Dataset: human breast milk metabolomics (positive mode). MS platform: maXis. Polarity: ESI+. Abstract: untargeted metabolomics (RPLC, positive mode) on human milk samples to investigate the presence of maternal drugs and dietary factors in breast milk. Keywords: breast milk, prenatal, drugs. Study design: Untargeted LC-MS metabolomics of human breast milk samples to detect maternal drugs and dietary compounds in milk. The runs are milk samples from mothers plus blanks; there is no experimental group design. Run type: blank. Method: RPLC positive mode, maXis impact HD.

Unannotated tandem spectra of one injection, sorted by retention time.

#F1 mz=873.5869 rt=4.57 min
strong (>30%): 84.0820 110.0712 120.0830 129.1025 142.0847 159.0905 173.1314 187.1427 257.1091 300.1511
medium (5-30%): 114.0937 129.0611 170.0612 172.0815 199.1842 215.1405 240.1342 276.1759 298.1785 328.1500 334.1376 357.2080 413.2365 496.6041 500.3276 588.7075 622.2244 694.8526

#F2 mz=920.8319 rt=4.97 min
strong (>30%): 92.0582 110.0707 111.0732 120.0797 129.1017 129.1224 138.0517 150.0541 181.0233 183.1478 186.0754 211.1460 212.1382 215.1448 226.1176 235.0883 242.1351 268.1591 282.1833 300.1930 326.1766 383.9710 511.2823 549.3109 598.3041 602.3672 729.7584 758.2556

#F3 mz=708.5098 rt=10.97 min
strong (>30%): 439.2047 495.2649 496.2670 551.3262 607.3938 663.4477
medium (5-30%): 121.0704 135.0782 158.9612 220.9613 247.2069 292.2394 384.1471 406.1788 440.2018 473.1620 473.2528 497.2675 552.2166 552.3302 608.3940 609.3925 618.0175 664.4568 665.4602 667.9088 704.9557 706.4654

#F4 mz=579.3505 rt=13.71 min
strong (>30%): 579.3552
medium (5-30%): 90.9823 117.0557 177.0871 179.1032 199.0695 202.1129 263.2005 265.1454 271.1085 295.1523 307.1634 327.2371 328.2242 329.2807 343.2220 373.2352 374.0344 374.2343 385.2664 407.3256 454.2306 509.2607 535.2800 537.2344 576.3688 577.2938 577.4171

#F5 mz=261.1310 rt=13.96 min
strong (>30%): 261.1302
medium (5-30%): 90.9781 91.0558 107.0604 112.0811 119.0467 122.0850 123.1195 133.1006 135.0802 135.1172 147.0807 150.1200 161.0959 164.1046 169.0768 179.1107 183.0941 184.1228 189.0959 202.7601 202.8705 210.8871 213.1390 215.1024 220.1651 228.8907 233.1931

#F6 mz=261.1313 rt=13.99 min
strong (>30%): 261.1318
medium (5-30%): 77.0375 91.0523 105.0729 122.0634 123.0448 123.0669 129.0772 133.0987 135.0344 144.0694 149.0607 157.0872 157.1071 159.8437 161.0959 175.1034 176.0754 176.1162 178.1601 179.1032 189.0948 190.1190 192.1389 205.1225 206.1116 221.1714 245.1506

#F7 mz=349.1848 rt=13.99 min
strong (>30%): 349.1845
medium (5-30%): 195.1179 213.0108 219.1421 235.0920 269.0374 276.2154 279.1336 303.1908 306.1574 347.1685
weak (<5%): 133.8221 144.9966 155.0828 185.0659 189.0871 189.1691 193.1017 207.1030 211.1505 212.0208 233.0425 238.9234 246.1019 260.0848 277.2140 310.3454 331.1791

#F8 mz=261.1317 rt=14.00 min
strong (>30%): 261.1296
medium (5-30%): 81.0723 91.0541 93.0740 107.0483 111.0829 119.0478 121.0669 123.0426 133.0655 133.0986 137.0584 146.0724 147.0819 152.0606 161.0955 162.0998 164.0704 164.1076 165.0933 175.1144 182.0950 189.0915 190.0900 206.1202 220.1358 220.1655 245.1564

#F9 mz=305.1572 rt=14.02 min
strong (>30%): 305.1564
medium (5-30%): 88.0463 91.0522 102.1269 124.0988 135.0805 139.1280 145.0994 149.0675 151.1303 157.0647 157.1070 158.0752 159.0991 166.1279 185.1090 195.9795 203.1342 207.1216 207.1572 221.0116 232.1416 244.1566 249.1328 262.1371 287.2014 288.1927 303.1396
